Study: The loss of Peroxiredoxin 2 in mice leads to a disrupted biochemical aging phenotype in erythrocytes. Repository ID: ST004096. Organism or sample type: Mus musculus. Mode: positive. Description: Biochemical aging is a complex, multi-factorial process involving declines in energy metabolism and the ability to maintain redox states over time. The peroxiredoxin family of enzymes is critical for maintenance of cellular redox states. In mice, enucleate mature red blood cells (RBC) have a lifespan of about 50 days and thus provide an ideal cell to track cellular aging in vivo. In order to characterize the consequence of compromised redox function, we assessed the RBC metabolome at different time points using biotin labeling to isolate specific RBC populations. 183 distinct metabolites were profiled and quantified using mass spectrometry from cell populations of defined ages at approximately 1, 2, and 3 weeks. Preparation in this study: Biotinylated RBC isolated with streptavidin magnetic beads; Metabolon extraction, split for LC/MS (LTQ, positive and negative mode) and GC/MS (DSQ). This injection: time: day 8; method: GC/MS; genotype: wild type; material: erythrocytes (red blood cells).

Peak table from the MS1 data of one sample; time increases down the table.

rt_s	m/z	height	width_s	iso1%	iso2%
989	340.1	1.4e5	2	-	-
989	115.0	8.7e4	5	-	-
989	203.1	7.5e4	3	-	-
989	145.1	7.4e4	3	-	-
989	59.2	9.4e4	2	-	-
989	219.1	8.2e4	4	-	-
990	95.3	9.8e4	3	-	-
990	165.1	7.0e4	4	-	-
990	90.9	6.7e4	3	-	-
990	104.0	6.0e4	1	-	-
990	96.9	7.9e4	5	-	-
990	194.9	6.6e4	2	-	-
990	71.8	6.5e4	1	-	-
991	135.2	1.6e5	2	-	-
991	190.4	1.3e5	3	-	-
991	313.3	8.4e4	1	-	-
991	219.5	6.9e4	1	-	-
991	120.0	6.9e4	2	-	-
991	339.1	6.9e4	1	-	-
991	503.2	7.0e4	3	-	-
991	339.6	1.1e5	2	-	-
991	222.2	7.3e4	3	-	-
991	121.1	6.7e4	2	-	-
991	414.8	1.2e5	2	-	-
991	250.0	6.9e4	2	-	-
992	293.0	7.3e4	2	-	-
992	97.2	6.5e4	2	-	-
993	280.0	1.4e5	2	-	-
993	430.1	1.3e5	5	-	-
993	178.2	8.1e4	3	-	-
993	264.3	7.8e4	4	-	-
993	176.4	6.9e4	4	-	-
993	71.3	6.9e4	5	-	-
993	121.0	6.8e4	2	-	-
993	78.0	6.0e4	4	-	-
993	205.6	2.4e5	3	-	-
993	279.4	1.3e5	1	-	-
993	339.7	1.1e5	2	-	-
994	134.0	8.0e4	4	-	-
994	57.3	7.0e4	1	-	-
994	417.1	6.6e4	3	-	-
994	266.6	1.2e5	3	-	-
994	252.2	6.2e4	4	-	-
994	490.2	6.1e4	2	-	-
994	249.1	1.6e5	5	-	-
994	265.5	7.4e4	2	-	-
994	489.2	6.1e4	1	-	-
995	176.9	1.1e5	3	-	-
995	399.1	8.4e4	3	-	-
995	295.1	8.3e4	2	-	-
995	222.7	6.2e4	1	-	-
995	51.9	6.0e4	2	-	-
995	119.1	1.5e5	4	-	-
996	163.1	1.1e5	3	-	-
996	252.7	8.2e4	3	-	-
996	114.7	6.4e4	2	-	-
996	401.1	1.4e5	1	-	-
996	203.4	9.8e4	2	-	-
996	87.2	6.7e4	2	-	-
996	269.1	1.0e5	2	-	-
996	118.7	1.1e5	1	-	-
997	146.1	1.4e5	1	-	-
997	253.1	1.1e5	2	-	-
997	218.9	6.7e4	3	-	-
997	220.0	9.3e4	3	-	-
997	357.1	7.2e4	5	-	-
997	356.2	1.2e5	2	-	-
997	238.6	7.3e4	1	-	-
998	353.4	7.3e4	2	-	-
998	279.6	1.2e5	6	-	-
998	343.5	6.6e4	2	-	-
998	132.3	1.6e5	2	-	-
998	219.2	1.0e5	4	-	-
998	431.1	1.0e5	3	-	-
998	323.9	7.1e4	5	-	-
998	383.2	6.8e4	2	-	-
998	328.1	1.0e5	4	-	-
999	205.7	2.1e5	2	-	-
999	415.1	1.4e5	2	-	-
999	355.6	1.3e5	2	-	-
999	416.0	6.6e4	4	-	-
999	95.4	6.3e4	2	-	-
999	175.5	6.2e4	3	-	-
999	105.2	6.6e4	2	-	-
999	218.9	6.4e4	1	-	-
999	475.0	6.1e4	1	-	-
999	190.1	7.5e4	7	-	-
999	237.1	6.1e4	4	-	-
1000	428.8	1.7e5	3	-	-
1000	339.8	9.9e4	4	-	-
1000	164.7	7.4e4	1	-	-
1000	269.2	9.5e4	1	-	-
1000	239.1	8.1e4	3	-	-
1000	121.1	7.8e4	4	-	-
1000	104.6	6.3e4	2	-	-
1000	401.3	9.7e4	1	-	-
1000	91.2	7.6e4	3	-	-
1000	116.9	7.3e4	2	-	-
1001	135.1	1.6e5	3	-	-
1001	165.1	6.2e4	2	-	-
1001	415.1	1.7e5	1	29	-
1001	131.8	7.3e4	3	-	-
1001	205.2	2.1e5	4	-	-
1001	219.0	1.1e5	2	-	-
1001	96.9	9.3e4	2	-	-
1001	278.1	6.2e4	2	-	-
1001	324.7	1.9e5	2	-	-
1001	280.1	1.1e5	1	-	-
1001	295.1	9.2e4	2	-	-
1001	322.9	7.2e4	2	-	-
1002	414.1	6.0e4	3	-	-
1002	72.0	1.4e5	4	-	-
1002	339.5	1.1e5	1	-	-
1002	203.6	7.7e4	3	-	-
1002	88.9	7.5e4	2	-	-
1002	178.9	7.3e4	1	-	-
1002	96.5	1.7e5	2	-	-
1002	210.1	9.5e4	5	-	-
1002	195.2	7.8e4	2	-	-
1003	194.1	1.1e5	3	-	-
1003	402.1	8.3e4	2	-	-
1003	253.5	6.5e4	2	-	-
1003	268.1	1.1e5	3	-	-
1003	204.0	7.4e4	1	-	-
1003	329.1	6.6e4	4	-	-
1003	264.8	1.4e5	3	-	-
1003	149.1	1.2e5	9	-	-
1003	131.0	1.1e5	2	-	-
1003	503.1	7.4e4	1	-	-
1003	223.1	7.4e4	1	-	-
1004	280.0	1.0e5	2	-	-
1004	176.2	8.4e4	2	-	-
1004	417.2	7.3e4	3	-	-
1004	356.2	1.6e5	3	-	-
1004	118.9	8.5e4	3	-	-
1004	95.2	7.7e4	3	-	-
1004	57.2	6.7e4	1	-	-
1004	354.8	1.5e5	1	-	-
1004	399.2	7.7e4	2	-	-
1004	71.3	7.3e4	5	-	-
1005	197.2	1.4e5	5	-	-
1005	132.2	8.4e4	2	-	-
1005	81.1	6.3e4	1	-	-
1005	324.0	6.0e4	2	-	-
1005	219.5	6.1e4	2	-	-
1005	190.3	1.2e5	2	-	-
1006	96.9	9.1e4	2	-	-
1006	279.6	1.5e5	5	-	-
1006	177.0	1.4e5	2	-	-
1007	210.1	9.8e4	6	-	-
1007	323.2	6.3e4	3	-	-
1007	221.3	1.9e5	1	-	-
1007	295.2	1.1e5	4	26	-
1007	103.0	9.0e4	3	-	-
1007	339.1	8.8e4	4	-	-
1007	179.1	8.7e4	6	-	-
1007	313.2	8.4e4	1	-	-
1007	204.0	7.4e4	5	-	-
1007	264.6	7.4e4	1	-	-
1007	196.8	7.1e4	2	-	-
1007	344.2	6.4e4	2	-	-
1007	130.6	7.7e4	2	-	-
1007	311.2	7.2e4	3	35	-
1007	383.0	6.8e4	2	-	-
1007	315.0	6.2e4	2	-	-
1007	280.3	1.4e5	4	-	-
1007	429.3	1.4e5	2	-	-
1007	416.1	8.4e4	1	-	-
1008	339.9	7.2e4	1	-	-
1008	78.0	7.9e4	2	-	-
1008	250.1	6.5e4	4	-	-
1008	311.1	9.3e4	1	-	-
1008	239.0	9.2e4	1	-	-
1008	162.5	6.7e4	2	-	-
1009	401.1	1.1e5	2	-	-
1009	293.1	9.3e4	2	-	-
1009	134.0	1.0e5	3	-	-
1009	89.0	6.4e4	4	-	-
1009	311.0	1.0e5	2	-	-
1010	71.9	1.3e5	4	-	-
1010	431.2	1.2e5	1	-	-
1010	279.8	1.1e5	2	-	-
1010	117.1	8.8e4	3	-	-
1010	223.1	6.5e4	1	-	-
1010	239.1	7.6e4	1	21	-
1010	116.5	6.3e4	2	-	-
1011	205.6	2.1e5	2	-	-
1011	190.4	1.4e5	2	-	-
1011	195.1	1.3e5	4	-	-
1011	329.1	7.7e4	1	-	-
1011	399.1	6.2e4	1	-	-
1011	414.7	7.1e4	3	-	-
1011	162.1	6.9e4	1	-	-
1011	77.0	7.0e4	2	-	-
1011	71.0	6.6e4	6	-	-
1012	268.1	1.2e5	4	-	-
1012	284.1	7.2e4	3	-	-
1012	278.8	7.8e4	5	-	-
1012	95.3	1.3e5	1	-	-
1012	430.2	1.2e5	2	-	-
1012	401.2	9.9e4	2	-	-
1012	279.4	9.3e4	2	-	-
1012	253.1	1.2e5	2	-	-
1012	203.2	1.0e5	3	-	-
1012	178.1	7.6e4	4	-	-
1012	249.8	6.3e4	3	-	-
1013	354.2	8.2e4	2	-	-
1013	399.2	8.1e4	3	-	-
1013	417.1	6.7e4	1	-	-
1013	176.4	6.0e4	3	-	-
1013	248.5	6.4e4	2	-	-
1013	428.7	1.4e5	1	-	-
1013	165.0	6.6e4	3	-	-
1014	194.0	1.2e5	2	-	-
1014	163.1	8.3e4	2	-	-
1014	189.8	6.4e4	6	-	-
1014	96.9	8.6e4	5	-	-
1014	55.1	8.0e4	3	-	-
1014	71.6	6.2e4	2	-	-
1014	197.2	1.3e5	5	-	-
1014	313.2	7.4e4	2	-	-
1015	204.5	1.2e5	1	-	-
1015	324.0	9.1e4	1	-	-
1015	249.1	1.4e5	5	-	-
1015	146.1	8.8e4	4	-	-
1015	295.2	7.9e4	2	-	-
1015	222.1	1.2e5	2	-	-
1015	431.1	8.1e4	1	-	-
1015	117.2	8.1e4	3	-	-
1015	202.9	7.6e4	1	-	-
1016	251.0	1.2e5	2	25	-
1016	266.2	1.1e5	3	-	-
1016	103.1	8.2e4	2	-	-
1016	357.1	8.9e4	1	37	-
1016	222.7	6.8e4	3	-	-
1017	489.1	6.3e4	2	-	-
1017	131.0	8.0e4	4	-	-
1017	132.2	1.0e5	4	-	-
1017	339.3	8.6e4	3	-	-
1017	165.0	7.3e4	2	-	-
1017	176.1	6.8e4	3	-	-
1017	118.8	6.7e4	4	-	-
1018	324.5	9.5e4	2	-	-
1018	189.2	8.5e4	1	-	-
1018	431.1	8.2e4	3	-	-
1018	220.1	7.2e4	3	-	-
1018	205.1	2.1e5	13	-	-
1018	177.1	1.7e5	12	-	-
1018	210.1	1.0e5	2	-	-
1018	251.1	1.4e5	4	-	-
1018	195.2	8.2e4	2	-	-
1018	357.1	8.0e4	2	-	-
1018	161.0	7.4e4	2	-	-
1018	146.3	2.0e5	3	-	-
1018	219.1	7.3e4	2	-	-
1019	430.1	1.4e5	3	-	-
1019	323.6	7.2e4	2	-	-
1019	204.3	1.0e5	2	-	-
1019	414.6	7.9e4	3	-	-
1019	503.1	7.6e4	1	-	-
1019	428.8	1.0e5	4	-	-
1019	78.1	6.5e4	2	-	-
1020	69.1	7.4e4	1	-	-
1020	416.1	7.0e4	1	-	-
1020	81.0	6.8e4	3	-	-
1020	97.2	6.8e4	1	-	-
1020	353.2	7.4e4	2	-	-
1020	117.1	1.1e5	4	-	-
1021	429.1	2.5e5	15	-	-
1021	223.1	8.6e4	3	-	-
1021	239.0	7.0e4	2	-	-
1021	220.6	1.5e5	2	-	-
1021	204.1	6.0e4	2	-	-
1021	280.1	1.6e5	3	-	-
1021	134.0	1.1e5	3	-	-
1021	237.1	8.9e4	1	-	-
1021	431.0	8.8e4	1	-	-
1021	429.3	1.5e5	2	-	-
1021	339.0	6.9e4	2	-	-
1022	279.5	1.1e5	8	-	-
1022	120.1	7.8e4	1	-	-
1022	134.7	7.5e4	2	-	-
1022	125.3	6.6e4	2	-	-
1022	89.1	6.3e4	2	-	-
1022	326.4	1.4e5	2	-	-
1022	401.1	1.0e5	3	-	-
1022	91.0	8.6e4	1	-	-
1022	162.7	7.3e4	4	-	-
1022	87.2	6.1e4	2	-	-
1022	103.1	8.3e4	2	-	-
1022	489.4	6.3e4	1	-	-
1022	203.2	6.0e4	2	-	-
1022	81.1	6.0e4	2	-	-
1022	205.5	2.1e5	2	-	-
1023	239.2	8.4e4	2	-	-
1023	145.1	6.2e4	2	-	-
1023	71.1	6.1e4	4	-	-
1023	71.6	9.2e4	4	-	-
1024	326.1	1.3e5	4	-	-
1024	131.0	8.7e4	2	-	-
1024	311.1	1.0e5	1	-	-
1024	87.2	6.0e4	1	-	-
1024	324.0	6.0e4	6	-	-
1024	415.1	1.5e5	8	-	-
1024	295.1	1.1e5	2	-	-
1024	195.2	7.1e4	3	-	-
1024	219.1	6.9e4	3	-	-
1024	115.1	9.8e4	4	-	-
1024	357.2	8.0e4	3	-	-
1024	55.1	6.9e4	1	-	-
1024	264.4	6.8e4	2	-	-
1024	149.9	6.1e4	3	-	-
1025	328.1	1.5e5	2	-	-
1025	416.0	7.0e4	1	-	-
1025	121.1	6.8e4	1	-	-
1025	145.6	6.6e4	6	-	-
1025	239.1	6.3e4	1	-	-
1025	220.4	9.6e4	4	-	-
1025	354.3	8.2e4	2	-	-
1026	119.3	6.0e4	2	-	-
1026	116.9	8.8e4	5	-	-
1026	203.6	7.7e4	5	-	-
1026	278.6	7.2e4	1	-	-
1026	399.1	8.7e4	3	-	-
1026	189.0	8.1e4	5	-	-
1027	313.1	6.8e4	2	-	-
1027	549.5	6.4e4	1	-	-
1027	165.1	6.1e4	5	-	-
1027	190.2	9.2e4	3	-	-
1027	252.4	9.9e4	3	-	-
1027	96.9	9.5e4	2	-	-
1028	431.2	1.0e5	2	-	-
1028	416.2	8.0e4	3	-	-
1028	178.8	9.9e4	4	-	-
1028	338.7	9.6e4	1	-	-
1028	344.3	8.7e4	1	-	-
1028	134.1	1.0e5	1	-	-
1028	223.1	7.2e4	5	-	-
1028	178.2	7.6e4	3	-	-
1029	354.4	1.4e5	2	-	-
1029	414.8	1.1e5	2	-	-
1029	222.1	9.1e4	9	-	-
1029	77.0	7.1e4	3	-	-
1029	71.1	7.1e4	3	-	-
1029	503.2	6.8e4	2	-	-
1029	97.2	6.2e4	1	-	-
1029	204.6	1.3e5	3	-	-
1029	176.9	1.3e5	2	-	-
1029	328.8	6.0e4	2	-	-
1029	326.1	1.5e5	7	-	-
1029	220.5	1.1e5	2	-	-
1029	78.1	6.3e4	4	-	-
1029	197.4	1.1e5	2	-	-
1029	143.1	6.6e4	2	-	-
1030	223.1	7.6e4	5	-	-
1030	119.0	1.3e5	7	-	-
1030	340.2	1.3e5	4	-	-
1030	132.7	1.2e5	2	-	-
1030	400.7	8.1e4	2	-	-
1030	96.8	1.1e5	2	-	-
1030	146.1	1.1e5	3	-	-
1030	312.0	6.8e4	3	-	-
1030	417.0	6.3e4	3	-	-
1031	266.1	1.0e5	6	-	-
1031	220.6	9.7e4	3	-	-
1031	354.7	1.4e5	2	-	-
1031	339.5	1.1e5	2	-	-
1031	311.2	8.4e4	1	-	-
1031	162.3	6.6e4	2	-	-
1031	81.1	6.2e4	2	-	-
1031	264.4	6.1e4	2	-	-
1031	237.0	6.9e4	1	-	-
1031	197.1	1.1e5	2	-	-
1031	134.2	1.1e5	3	-	-
1031	219.6	6.3e4	3	-	-
1032	179.1	1.0e5	2	-	-
1032	430.1	1.3e5	1	-	-
1032	415.2	1.1e5	2	-	-
1032	269.1	9.6e4	4	-	-
1032	145.0	8.8e4	1	-	-
1032	402.2	6.2e4	1	-	-
1033	219.1	9.6e4	4	-	-
1033	103.1	9.1e4	2	-	-
1033	71.4	7.8e4	2	-	-
1033	115.1	8.9e4	3	-	-
1033	117.0	1.0e5	2	-	-
1033	325.4	6.3e4	1	-	-
1034	264.4	7.1e4	1	-	-
1034	357.1	6.5e4	3	-	-
1034	416.6	6.2e4	2	-	-
1034	354.0	6.0e4	2	-	-
1034	414.9	1.1e5	2	-	-
1034	339.2	9.7e4	3	-	-
1034	239.2	7.8e4	4	-	-
1034	145.3	7.8e4	6	-	-
1034	178.1	6.6e4	2	-	-
1034	255.2	6.3e4	2	-	-
1035	279.4	8.2e4	2	-	-
1035	428.6	9.6e4	1	-	-
1035	324.2	9.5e4	1	-	-
